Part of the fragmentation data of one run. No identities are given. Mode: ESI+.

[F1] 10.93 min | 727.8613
117.0949,100
175.1371,99
447.2949,97
505.3346,95
475.3089,92
679.4616,92
563.3774,90
438.2894,87
389.2529,86
417.2677,81
621.4168,81
504.3291,79
446.2864,77
725.4890,74
467.3101,71
695.4567,70
496.3315,69
533.3508,69
405.2478,67
463.2899,64
726.1576,64
637.4138,62
725.8228,61
409.2698,61
388.2459,61
157.1259,61
380.2471,56
233.1782,55
579.3729,54
562.3732,52
475.8117,46
99.0847,46
521.3295,44
701.8139,44
359.2256,42
525.3502,41

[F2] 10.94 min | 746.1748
746.1758,100
117.0948,8
526.3444,8
737.5037,8
468.3014,8
439.2831,8
447.2957,7
409.2693,7
438.2891,7
563.3787,7
467.3127,6
175.1368,6
410.2614,6
497.3207,6
679.4603,6
505.3364,6
621.4210,6
389.2520,5
555.3626,5
99.0850,5
497.8235,5
381.2395,5
391.2312,5
739.4839,5
496.3310,5
380.2482,5
439.7808,4
157.1255,4
681.4453,4
233.1795,4
449.2736,4
186.1293,4
526.8461,4
623.3954,4
525.3507,4
438.7914,4

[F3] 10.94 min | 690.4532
667.7922,100
667.4573,98
668.1263,69
668.4609,37
687.1392,33
687.4725,31
686.8041,21
687.8041,12
668.7956,10
117.0952,8
688.1393,5
688.4708,5
447.2971,5
671.1974,5
175.1355,5
688.2161,5
389.2508,4
669.1293,4
671.4453,4
679.4545,4
460.3034,4
409.2712,4
313.2020,3
505.3358,3
453.2952,3
525.3491,3
467.3105,3
687.9692,3

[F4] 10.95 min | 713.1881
117.0952,100
482.3185,98
447.2960,95
453.2959,91
679.4615,87
424.2754,83
709.4727,83
621.4194,81
505.3370,80
409.2708,77
419.2646,75
175.1371,73
563.3799,71
511.3373,69
540.3605,68
395.2564,68
651.4318,68
438.2909,68
389.2546,67
467.3117,64
593.3875,63
535.3478,59
477.3055,59
361.2224,55
711.4850,53
496.3340,51
366.2342,49
525.3533,44
157.1264,44
99.0851,42
233.1783,42
115.0800,41
482.8208,41
569.3795,40
496.8353,39
511.8407,39

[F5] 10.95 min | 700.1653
697.1453,100
696.8103,66
697.4772,58
697.8150,31
117.0957,23
447.2962,20
505.3374,20
563.3787,19
682.1373,18
175.1369,18
621.4205,17
409.2716,17
682.4710,16
679.4619,16
431.2835,15
491.3230,15
389.2553,14
549.3629,14
460.3036,14
698.1478,13
433.2805,13
467.3108,12
438.2904,12
665.4458,12
489.3253,12
402.2613,12
380.2495,11
607.4047,11
157.1271,10
518.3438,10
547.3654,9
99.0852,9
525.3547,9
375.2364,9
115.0796,9
496.3330,9

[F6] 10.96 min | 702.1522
702.1506,100
682.4661,11
682.1365,11
447.2957,10
117.0956,9
438.2918,8
409.2697,8
460.3059,8
433.2808,8
489.3238,7
621.4217,7
679.4633,7
467.3129,7
431.2835,7
402.2620,7
389.2522,7
505.3372,7
665.4461,6
460.8070,6
175.1377,6
563.3782,6
373.2397,6
375.2383,6
682.8021,5
607.4039,5
496.3342,5
380.2486,5
491.3217,5
518.3455,5
233.1787,4
438.7955,4
549.3643,4
489.8302,4
99.0852,4
313.2033,4
157.1270,4

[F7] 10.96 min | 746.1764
746.1774,100
447.2940,10
117.0952,9
468.3005,8
737.5046,8
526.3458,7
679.4642,7
409.2692,7
175.1363,7
439.2828,7
410.2608,7
497.3264,6
389.2533,6
505.3387,6
621.4201,6
563.3761,6
467.3127,6
380.2486,5
157.1262,5
438.2899,5
391.2333,5
739.4866,5
115.0802,5
496.3326,5
584.3847,4
381.2409,4
526.8455,4
468.8054,4
438.7949,4
186.1278,4
555.3627,4
623.4003,4
681.4456,4
680.4603,4
371.2444,4
507.3186,4

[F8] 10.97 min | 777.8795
774.8590,100
775.1932,92
117.0962,71
775.5295,63
175.1373,59
775.8617,46
157.1261,35
774.5235,35
233.1789,34
679.4606,29
737.5081,28
447.2933,26
99.0854,25
461.2949,24
115.0797,23
665.4481,23
621.4215,23
563.3820,23
438.2886,22
133.0895,21
490.3186,21
409.2718,20
725.4709,20
496.3303,20
548.3563,20
730.8347,19
731.1672,19
774.1840,19
519.3357,18
389.2542,18
186.1286,18
526.3413,18
460.3069,18
505.3352,18
446.2851,17
403.2556,17

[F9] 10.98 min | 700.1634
697.1428,100
697.4748,58
117.0950,57
447.2968,57
696.8078,55
505.3367,44
621.4197,43
679.4630,43
433.2787,40
175.1367,40
563.3772,40
665.4451,38
489.3248,38
491.3201,38
460.3042,38
607.4047,36
402.2623,35
389.2536,34
467.3127,34
438.2920,34
431.2848,34
697.8093,33
409.2701,32
549.3622,32
496.3326,31
375.2376,27
157.1254,26
373.2433,24
518.3450,24
99.0848,24
547.3645,24
682.1330,23
525.3523,22
682.4651,22
115.0795,21

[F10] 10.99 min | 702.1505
702.1503,100
409.2701,8
431.2829,8
460.3044,8
679.4602,7
438.2916,7
447.2957,7
117.0954,7
433.2792,7
467.3123,7
402.2626,7
489.3241,6
563.3775,6
389.2545,6
665.4458,6
496.3322,6
505.3360,6
491.3199,6
621.4202,6
175.1367,5
607.4056,5
547.3648,5
518.3433,5
682.4680,5
380.2492,5
489.8273,5
373.2415,5
375.2375,5
549.3627,5
460.8072,5
525.3536,4
682.1349,4
438.7935,4
409.7718,4
431.7842,4
186.1283,3

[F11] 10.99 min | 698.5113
696.8089,100
117.0956,84
447.2948,84
505.3356,83
431.2836,77
489.3241,76
491.3195,75
679.4624,74
621.4214,74
438.2911,73
665.4456,67
389.2537,65
460.3046,64
433.2802,64
409.2699,62
563.3746,59
496.3318,58
380.2500,57
467.3126,57
549.3638,56
402.2642,55
607.4041,55
175.1369,54
375.2378,50
518.3448,47
373.2404,47
547.3674,42
525.3518,41
460.8076,39
157.1268,38
576.3876,36
489.8253,36
233.1786,36
467.8149,33
186.1281,32

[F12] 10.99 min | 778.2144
775.1893,100
117.0959,95
774.8577,90
175.1366,84
157.1262,57
737.5046,53
775.5250,49
99.0851,48
490.3158,47
389.2534,47
679.4608,46
447.2965,45
548.3596,45
563.3776,44
621.4216,44
233.1777,41
115.0799,41
461.2920,39
505.3381,39
774.5193,38
432.2728,38
725.4680,35
133.0897,35
186.1277,34
409.2697,34
403.2521,33
667.4310,33
519.3365,33
577.3762,32
723.4897,31
87.0495,31
438.2917,30
493.3006,29
775.8626,29
433.2783,28
731.1641,28

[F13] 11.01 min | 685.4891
682.4681,100
682.1345,60
682.8033,59
683.1369,31
667.7927,14
667.4579,13
679.4600,12
683.4716,12
505.3374,12
447.2963,11
563.3772,10
621.4207,10
389.2552,10
438.2914,10
467.3116,9
409.2694,9
682.2023,8
117.0949,7
175.1377,7
496.3328,6
380.2487,6
525.3541,6
681.9532,5
668.1291,5
233.1791,4
680.4670,4
554.3748,4
496.8346,4
467.8123,4
115.0801,4
438.7935,4
313.2020,4
409.7728,4
682.7120,4
157.1255,3
157.1081,3

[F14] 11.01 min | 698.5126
117.0954,100
431.2831,93
447.2955,88
433.2805,85
460.3048,83
505.3377,83
489.3253,82
679.4630,80
438.2925,78
409.2708,78
621.4210,75
563.3778,74
402.2630,74
665.4468,72
389.2538,70
467.3137,69
175.1364,66
496.3330,65
491.3225,63
607.4066,60
696.8090,60
518.3456,60
380.2492,57
549.3627,56
375.2383,54
525.3539,53
373.2419,53
547.3649,47
233.1785,45
431.7847,41
438.7933,40
157.1260,39
460.8049,38
696.7167,37
489.8266,37
402.7671,36

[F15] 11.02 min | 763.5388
760.5170,100
760.1844,77
760.8516,71
117.0956,60
175.1365,57
157.1265,36
761.1900,34
468.3013,33
679.4608,32
737.5049,31
505.3377,29
99.0854,28
497.3235,28
526.3442,28
447.2963,27
563.3754,26
621.4182,26
716.4908,25
739.4842,24
555.3658,24
439.2814,24
233.1792,24
410.2594,21
716.1566,21
681.4488,21
438.2937,20
449.2756,20
584.3882,19
496.3329,18
467.3127,18
115.0802,18
489.3262,18
761.5217,18
759.8456,18
389.2532,17
381.2409,17

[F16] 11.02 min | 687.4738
687.4751,100
667.7939,19
667.4574,19
447.2948,18
679.4605,16
467.3130,16
438.2921,14
505.3377,14
409.2706,13
389.2540,13
563.3781,12
496.3329,12
621.4180,12
525.3539,11
380.2502,11
668.1264,10
117.0957,9
175.1367,8
467.8139,8
554.3755,6
438.7932,6
496.8352,6
186.1284,6
409.7732,6
313.2020,6
680.4634,6
583.3943,5
233.1773,5
351.2280,5
371.2451,5
525.8544,5
157.1078,4
448.2991,4
622.4215,4
342.2228,4
157.1265,4

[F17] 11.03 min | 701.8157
701.8158,100
447.2954,6
117.0951,5
431.2827,5
433.2803,4
679.4621,4
621.4197,4
460.3031,4
467.3116,4
665.4462,4
489.3240,4
438.2907,4
389.2533,4
409.2710,4
563.3784,4
491.3206,4
505.3359,4
402.2615,4
375.2384,4
518.3462,3
607.4039,3
175.1368,3
380.2496,3
549.3627,3
373.2413,3
547.3649,3
496.3329,3
460.8053,3
467.8126,2
525.3530,2
99.0848,2
157.1262,2
489.8267,2
233.1785,2
431.7857,2
518.8466,2

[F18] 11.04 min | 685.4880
682.4673,100
682.1337,65
682.8019,62
679.4615,39
447.2957,35
505.3358,33
683.1370,32
621.4199,29
438.2906,29
563.3782,28
389.2540,27
409.2701,26
467.3119,25
117.0950,22
496.3318,22
380.2497,20
175.1372,18
667.4601,17
680.4651,15
667.7924,15
525.3546,15
438.7911,14
186.1288,13
467.8134,13
554.3729,12
682.2053,12
233.1780,11
409.7722,11
496.8352,11
313.2035,11
157.1265,10
622.4241,10
448.2972,10
371.2439,10
380.7504,9
683.4727,9

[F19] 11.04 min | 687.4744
687.4747,100
447.2955,14
467.3117,14
679.4623,13
438.2909,13
409.2693,13
621.4195,12
389.2539,11
505.3369,11
563.3779,11
496.3337,10
667.4586,10
667.7938,9
380.2487,9
117.0951,8
525.3547,8
438.7933,8
496.8330,7
467.8130,6
351.2281,6
175.1376,5
554.3735,5
668.1269,5
680.4644,5
186.1280,5
409.7717,5
313.2018,4
371.2437,4
525.8552,4
622.4241,4
157.1260,4
380.7508,4
331.2132,4
233.1781,4
583.3960,4
554.8761,4

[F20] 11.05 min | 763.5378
117.0953,100
760.5178,93
175.1375,76
760.1848,66
760.8546,60
679.4611,58
737.5026,57
447.2938,53
468.3015,53
157.1266,51
505.3356,50
99.0853,49
233.1789,48
497.3250,47
526.3426,46
621.4205,45
439.2820,45
739.4858,43
563.3799,42
438.2903,42
115.0787,40
467.3095,38
496.3311,37
525.3531,37
186.1283,36
584.3867,34
389.2536,34
410.2587,34
681.4374,34
623.3988,34
449.2763,34
409.2729,33
468.8033,33
87.0483,33
555.3658,33
391.2336,31

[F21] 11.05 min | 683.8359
682.1347,100
447.2952,62
679.4620,59
621.4208,51
505.3371,51
438.2903,50
409.2711,47
563.3785,47
467.3119,45
389.2534,45
496.3334,43
380.2491,36
117.0954,32
175.1370,29
525.3552,29
467.8143,24
680.4644,22
496.8357,22
438.7927,22
313.2014,21
186.1288,20
233.1793,20
409.7708,20
682.2068,19
351.2286,19
371.2443,17
554.3757,16
681.4658,15
506.3386,15
331.2126,15
157.1084,15
564.3822,15
622.4233,15
525.8570,14
583.3951,14
157.1252,13

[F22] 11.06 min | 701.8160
701.8165,100
460.3047,5
665.4465,5
431.2841,5
117.0954,4
447.2956,4
679.4631,4
505.3365,4
438.2909,4
489.3232,4
433.2801,4
467.3118,4
621.4213,4
409.2701,4
402.2630,4
518.3469,4
563.3781,4
607.4038,3
389.2542,3
491.3208,3
549.3639,3
380.2498,3
496.3325,3
375.2392,3
175.1375,3
373.2412,3
547.3653,2
460.8053,2
489.8259,2
157.1265,2
525.3531,2
99.0847,2
467.8143,2
680.4663,2
431.7847,2
438.7931,2

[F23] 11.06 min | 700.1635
117.0954,100
447.2955,95
505.3380,93
679.4624,90
621.4202,88
433.2804,85
431.2829,84
491.3218,83
665.4465,80
175.1370,75
438.2919,73
563.3789,72
460.3041,72
389.2533,72
402.2622,71
489.3244,70
549.3640,70
409.2707,67
607.4052,65
467.3121,64
375.2387,56
380.2500,54
518.3451,52
157.1264,52
496.3329,50
696.9657,44
696.7175,44
373.2416,44
233.1794,42
547.3644,40
431.7846,39
186.1281,38
99.0854,38
525.3558,37
680.4662,36
460.8066,36

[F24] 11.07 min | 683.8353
679.4616,100
447.2961,99
467.3120,92
438.2916,90
682.1351,89
505.3371,88
621.4214,87
409.2703,85
389.2539,80
563.3802,78
496.3338,71
117.0953,60
525.3553,52
175.1373,52
380.2501,52
680.4654,40
467.8163,38
438.7926,36
496.8352,36
409.7723,35
554.3771,35
186.1281,34
351.2282,31
233.1790,31
331.2130,31
371.2443,30
157.1252,28
313.2036,27
622.4257,27
525.8559,26
448.2987,26
564.3834,25
506.3402,23
157.1090,23
583.3943,22
380.7514,21

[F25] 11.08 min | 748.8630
745.8447,100
745.5087,80
746.1779,70
117.0954,65
475.3099,46
175.1375,45
505.3375,42
447.2964,40
746.5115,37
621.4205,35
157.1266,33
679.4636,33
737.5049,32
467.3137,32
504.3297,31
233.1788,31
563.3803,31
417.2682,31
695.4579,29
389.2535,28
405.2488,27
446.2893,27
701.8178,27
637.4158,26
409.2696,26
562.3740,26
463.2910,26
99.0855,25
438.2911,25
533.3513,25
388.2486,23
701.4852,21
579.3704,20
453.2950,20
496.3319,20
446.7910,20

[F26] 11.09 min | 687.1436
687.1434,100
679.4650,9
447.2976,8
621.4224,8
438.2928,8
467.3138,7
505.3394,7
409.2726,7
389.2560,7
563.3814,6
496.3358,6
380.2513,5
117.0959,5
525.3560,4
438.7945,4
467.8158,4
175.1377,3
496.8364,3
680.4694,3
409.7736,3
622.4262,3
554.3774,3
351.2305,3
186.1296,3
313.2038,3
525.8590,2
331.2136,2
371.2463,2
583.4000,2
233.1800,2
506.3424,2
380.7524,2
157.1266,2
448.3002,2
564.3843,2
554.8802,2

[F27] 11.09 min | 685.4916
679.4655,100
447.2981,99
505.3389,89
621.4228,86
563.3806,79
467.3152,74
389.2559,72
438.2935,71
409.2730,67
117.0958,66
496.3353,61
175.1377,52
682.4715,43
380.2508,43
525.3557,41
467.8159,38
438.7951,38
680.4683,36
554.3768,35
409.7747,32
186.1292,31
496.8358,31
371.2452,29
622.4270,28
313.2038,28
682.8058,26
233.1796,26
506.3432,25
157.1263,25
682.1355,25
525.8577,25
351.2298,25
331.2137,24
157.1084,24
448.3006,24
564.3847,23

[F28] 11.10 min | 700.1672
447.2985,100
679.4649,88
460.3058,83
117.0958,82
433.2809,79
665.4505,78
431.2850,77
505.3400,76
621.4226,73
491.3231,73
563.3813,73
607.4074,70
175.1379,68
467.3134,67
438.2928,66
389.2553,65
489.3264,63
402.2643,62
409.2726,61
496.3353,58
549.3663,57
375.2389,56
518.3488,52
696.9685,48
696.7184,48
373.2431,44
547.3702,40
467.8155,37
380.2516,37
157.1261,37
99.0854,36
525.3562,36
460.8088,35
409.7736,35
697.2178,35
115.0805,35

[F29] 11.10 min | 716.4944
716.4947,100
117.0960,6
424.2766,5
447.2972,5
505.3391,4
482.3191,4
709.4733,4
453.3002,4
175.1380,4
467.3146,4
679.4653,4
419.2668,4
389.2554,4
621.4194,4
409.2718,4
511.3433,4
395.2560,4
438.2920,4
563.3827,3
593.3924,3
453.8002,3
489.3250,3
402.2658,3
477.3068,3
431.2835,3
157.1262,3
540.3612,3
380.2518,3
665.4489,3
467.8168,3
651.4323,3
460.3071,3
366.2359,2
714.4894,2
115.0796,2
491.3216,2

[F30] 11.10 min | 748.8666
745.8458,100
117.0961,92
447.2968,78
175.1369,78
737.5102,75
446.2897,71
745.5103,70
621.4218,65
505.3387,62
504.3320,61
563.3829,59
475.3119,58
679.4665,57
695.4612,54
746.1783,54
157.1270,54
417.2695,53
533.3530,50
389.2565,50
405.2513,48
233.1794,48
99.0852,48
438.2941,47
467.3135,47
388.2490,46
496.3342,46
562.3734,46
463.2935,46
637.4194,43
521.3336,43
186.1295,41
701.8198,40
525.3572,39
380.2512,39
409.2712,38
115.0804,37

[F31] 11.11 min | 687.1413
687.1414,100
447.2958,9
679.4633,8
621.4217,7
438.2918,7
505.3380,7
467.3125,7
409.2710,7
389.2548,6
563.3797,6
496.3335,6
117.0955,5
525.3547,5
380.2500,4
438.7932,4
467.8144,3
680.4671,3
554.3755,3
409.7729,3
496.8357,3
175.1377,3
186.1284,3
525.8568,3
313.2029,3
351.2290,2
371.2451,2
622.4248,2
506.3410,2
331.2128,2
448.2995,2
380.7517,2
554.8781,2
157.1269,2
583.3954,2
233.1797,2
564.3825,2

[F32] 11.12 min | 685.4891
679.4642,100
447.2957,94
621.4208,87
505.3376,83
563.3788,72
438.2928,72
467.3126,68
389.2542,67
409.2711,64
117.0956,53
496.3340,53
175.1372,46
380.2498,45
525.3538,44
680.4656,37
467.8144,36
438.7936,35
554.3741,31
409.7715,30
496.8353,29
186.1284,28
233.1787,27
622.4243,27
313.2022,24
506.3419,24
157.1087,24
157.1258,23
351.2301,23
331.2135,23
371.2444,23
564.3829,23
525.8563,21
682.4693,21
448.3005,20
583.3962,19
99.0851,19

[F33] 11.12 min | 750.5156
750.5163,100
117.0954,5
504.3311,5
475.3099,4
737.5051,4
446.2893,4
447.2960,4
563.3798,4
505.3382,4
679.4633,4
175.1374,4
467.3127,4
417.2675,4
409.2695,4
621.4222,4
438.2923,3
533.3530,3
405.2515,3
562.3749,3
389.2545,3
637.4154,3
496.3332,3
157.1264,3
695.4598,3
99.0857,3
115.0799,2
388.2482,2
463.2903,2
525.3528,2
467.8150,2
233.1797,2
579.3755,2
591.3945,2
186.1292,2
380.2523,2
475.8130,2

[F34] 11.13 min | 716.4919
716.4927,100
117.0955,7
679.4609,6
389.2545,5
453.2972,5
482.3176,5
175.1372,5
438.2917,5
447.2974,5
709.4728,5
409.2705,4
511.3399,4
424.2752,4
505.3390,4
621.4210,4
395.2554,4
380.2501,4
467.3101,4
419.2644,4
477.3073,4
563.3773,4
433.2809,4
714.4860,4
157.1259,3
431.2822,3
460.3063,3
402.2633,3
713.9862,3
99.0852,3
714.2388,3
496.3325,3
651.4279,3
87.0486,3
535.3495,3
489.3243,3

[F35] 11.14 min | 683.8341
447.2935,100
679.4603,98
621.4177,93
505.3356,85
438.2899,85
467.3106,84
563.3766,78
389.2527,73
409.2686,70
496.3307,68
117.0949,58
380.2484,54
525.3524,51
175.1365,43
467.8117,39
438.7921,38
680.4635,37
554.3730,34
496.8328,33
409.7705,32
525.8538,30
622.4214,29
371.2424,28
351.2273,28
313.2019,27
233.1774,26
186.1279,25
583.3931,24
380.7493,23
506.3375,23
157.1077,22
331.2118,22
564.3802,22
157.1249,21
448.2962,21
99.0845,20

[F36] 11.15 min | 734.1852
731.1672,100
730.8314,71
731.5007,66
117.0950,55
687.1387,54
621.4177,44
175.1365,43
453.2946,41
447.2925,41
709.4730,39
419.2641,39
505.3335,38
157.1259,38
563.3760,37
438.2886,37
651.4277,37
511.3347,37
686.8040,36
679.4597,36
482.3177,36
389.2537,34
409.2685,33
424.2750,32
731.8343,32
395.2538,32
593.3878,32
477.3045,31
535.3474,30
233.1779,30
496.3313,27
540.3565,26
687.4719,26
380.2498,26
361.2223,26
467.3117,25
186.1294,22

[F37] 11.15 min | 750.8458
750.8466,100
475.3084,7
504.3291,7
447.2929,6
438.2900,6
117.0946,6
505.3348,6
737.5023,6
446.2867,6
409.2681,5
621.4186,5
417.2658,5
679.4603,5
467.3107,5
533.3498,5
496.3303,5
389.2503,5
175.1365,4
563.3751,4
562.3716,4
405.2484,4
380.2478,4
695.4549,4
637.4123,4
388.2467,4
463.2883,3
446.7903,3
591.3913,3
99.0841,3
475.8109,3
157.1250,3
525.3553,3
467.8114,3
186.1272,3
521.3287,3
579.3720,3

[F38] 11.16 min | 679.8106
447.2942,100
505.3359,88
563.3768,79
389.2530,71
117.0949,70
621.4185,68
438.2894,63
467.3099,55
409.2687,53
175.1360,51
496.3304,42
380.2464,41
233.1780,36
525.3516,34
157.1262,29
313.2018,29
186.1278,25
331.2104,24
115.0793,23
99.0846,23
438.7930,21
371.2421,21
554.3732,21
409.7702,20
351.2291,20
564.3822,19
157.1087,18
448.2976,18
87.0483,18
467.8136,18
622.4221,17
108.0896,17
496.8322,16
583.3944,16
506.3416,16
525.8527,15

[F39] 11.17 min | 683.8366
447.2955,100
679.4628,100
621.4208,89
438.2910,87
467.3125,82
505.3378,81
409.2706,78
563.3794,74
389.2539,72
496.3334,67
380.2492,55
525.3541,53
117.0954,50
554.3751,40
680.4650,38
467.8136,37
438.7932,36
175.1373,35
496.8348,33
409.7719,32
313.2025,29
186.1289,28
525.8565,27
371.2445,27
351.2288,26
622.4252,25
331.2129,24
233.1789,24
583.3960,23
564.3826,22
506.3404,22
554.8762,21
448.3003,21
380.7514,20
157.1256,19
157.1084,18

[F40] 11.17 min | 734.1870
117.0950,100
731.1692,85
453.2969,85
447.2951,82
679.4635,80
482.3171,78
687.1400,76
424.2757,76
709.4744,76
419.2638,76
438.2914,73
505.3373,71
175.1372,69
563.3791,67
409.2699,63
730.8320,60
389.2536,60
511.3373,58
621.4210,56
651.4313,56
731.5021,55
467.3117,55
686.8055,53
687.4743,53
395.2557,52
157.1266,49
477.3065,48
540.3587,47
496.3328,47
535.3488,46
593.3893,45
361.2217,45
233.1784,44
380.2500,43
569.3828,41
99.0853,39

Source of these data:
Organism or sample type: Mus musculus
Acquired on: impact
Material: feces
Infection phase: post
Method: LC-MS C18 positive ESI, maXis Impact
Treatment: Trypanosoma cruzi infection (CL+Luc)
Health: Chagas disease (infected)
Time: day 24 post-infection
Extract: 50% methanol
Latitude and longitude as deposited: 32.84 N, 117.26 W
